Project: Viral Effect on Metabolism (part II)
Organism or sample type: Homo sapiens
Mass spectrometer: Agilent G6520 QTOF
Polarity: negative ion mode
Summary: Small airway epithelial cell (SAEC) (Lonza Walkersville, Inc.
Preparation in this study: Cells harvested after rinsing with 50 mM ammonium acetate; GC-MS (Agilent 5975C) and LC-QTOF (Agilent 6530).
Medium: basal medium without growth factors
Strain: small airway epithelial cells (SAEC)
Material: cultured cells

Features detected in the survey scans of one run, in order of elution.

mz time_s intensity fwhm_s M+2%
430.975 83 1.8e3 76 -
185.155 83 1.4e3 29 -
365.254 83 1.3e3 13 -
372.110 83 1.3e3 7 -
344.998 84 1.4e3 13 -
449.277 84 1.3e3 27 -
155.945 84 1.2e3 8 -
248.050 85 2.5e3 25 -
311.168 85 2.1e3 47 -
263.098 85 1.6e3 9 -
212.073 85 1.1e3 25 -
287.043 86 1.1e3 14 -
276.049 87 1.6e3 36 -
287.101 88 2.3e3 70 -
156.948 88 1.2e3 13 -
265.026 89 1.2e3 10 -
435.273 89 1.1e3 11 -
235.043 90 2.2e3 45 -
366.107 90 1.4e3 56 -
285.260 90 1.3e3 32 -
339.198 90 1.3e3 28 -
258.920 90 1.2e3 57 -
269.045 90 1.2e3 38 -
176.983 92 1.3e3 23 -
372.116 92 1.1e3 11 -
297.151 93 1.2e3 22 -
321.210 94 1.8e3 45 -
365.260 94 1.7e3 17 -
183.008 94 1.6e3 26 -
117.000 95 1.4e3 104 -
210.921 95 1.1e3 23 -
444.971 96 1.4e3 23 -
235.041 98 2.1e3 11 -
234.049 98 1.6e3 17 -
125.008 98 1.4e3 46 -
257.238 98 1.2e3 7 -
367.348 99 1.7e3 7 -
267.147 100 2.0e3 28 -
325.183 101 2.1e3 22 -
205.159 101 1.2e3 24 -
